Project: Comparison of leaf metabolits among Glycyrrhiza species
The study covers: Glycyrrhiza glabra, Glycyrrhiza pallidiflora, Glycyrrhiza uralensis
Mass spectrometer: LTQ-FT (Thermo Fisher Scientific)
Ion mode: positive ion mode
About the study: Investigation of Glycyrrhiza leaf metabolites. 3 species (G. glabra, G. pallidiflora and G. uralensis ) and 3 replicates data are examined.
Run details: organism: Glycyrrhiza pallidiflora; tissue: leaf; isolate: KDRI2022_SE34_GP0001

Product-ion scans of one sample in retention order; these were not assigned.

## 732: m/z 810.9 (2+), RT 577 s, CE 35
308.2   3
421.2   2
439.2   2
456.3   4
538.4   3
555.3   2
609.2   2
666.1   24
667.0   2
671.6   2
679.8   50
680.5   40
722.6   23
723.5   2
727.3   3
728.1   6
736.4   100
737.0   70
780.2   3
788.1   29
789.1   3
793.2   13
793.9   4
801.6   5
994.4   7
995.5   3
1065.5   12
1066.5   5
1136.5   2
1164.5   27
1165.6   11
1166.6   3
1221.5   11
1222.6   7
1223.7   2
1358.6   2

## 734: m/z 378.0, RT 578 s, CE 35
310.0   100

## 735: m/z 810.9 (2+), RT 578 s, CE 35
308.2   4
421.2   2
439.2   2
456.3   3
538.2   3
555.3   2
666.0   22
667.0   2
671.2   3
679.8   46
680.5   45
715.0   2
722.4   13
723.0   10
727.7   9
728.4   2
736.4   100
737.0   70
780.4   2
788.0   18
788.6   14
793.2   14
794.2   3
801.3   2
801.9   4
994.4   6
995.5   3
1065.5   13
1066.5   6
1164.5   27
1165.6   15
1166.6   2
1221.6   11
1222.6   6
1223.7   2
1358.7   2

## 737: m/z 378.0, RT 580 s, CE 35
310.0   100

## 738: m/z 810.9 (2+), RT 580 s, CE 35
308.2   4
439.2   2
456.2   3
538.3   3
555.4   3
657.5   2
665.8   14
666.5   11
671.2   3
679.9   57
680.5   39
682.5   2
722.4   13
723.0   11
727.7   9
728.6   2
736.4   100
737.0   64
780.4   3
788.1   30
789.0   3
792.8   4
793.6   12
801.4   3
802.0   2
994.4   7
995.5   3
1065.5   13
1066.5   4
1136.6   2
1164.5   28
1165.5   14
1166.5   3
1221.5   10
1222.5   7
1223.6   2

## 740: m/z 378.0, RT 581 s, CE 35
310.0   100

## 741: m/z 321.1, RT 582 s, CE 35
129.8   1
144.9   2
147.0   1
159.1   100
185.0   22
191.1   5
192.2   1
201.0   2
203.1   1
204.3   2
219.0   3
220.3   2
221.3   2
231.2   6
232.3   5
235.2   4
239.4   6
240.8   7
246.3   2
248.1   2
254.2   2
259.2   2
261.6   2
267.3   2
275.1   24
276.1   6
280.1   1
285.0   5
290.1   2
302.1   1
303.1   14
312.3   1

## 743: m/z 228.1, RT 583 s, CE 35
169.1   100
199.2   1

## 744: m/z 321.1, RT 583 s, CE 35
107.3   1
129.1   3
130.1   1
147.0   1
157.0   2
159.1   100
160.2   3
173.1   1
174.2   1
185.1   38
186.1   1
191.2   10
192.4   1
205.2   2
213.9   2
215.2   2
216.2   2
222.1   1
230.8   6
231.4   2
232.1   1
232.9   1
233.9   2
240.8   1
243.3   1
245.9   1
255.2   2
267.1   5
273.2   2
275.0   5
277.2   2
285.1   9
289.2   1
303.0   20
304.1   2
311.3   2

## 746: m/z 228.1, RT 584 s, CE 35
169.1   100
199.1   1

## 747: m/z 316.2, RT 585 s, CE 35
101.1   5
136.5   12
137.2   18
154.0   18
169.1   2
213.5   1
219.4   2
220.1   4
234.8   2
273.1   1
297.8   8
298.8   100
306.6   1

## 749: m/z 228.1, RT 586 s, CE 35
169.1   100
199.2   1
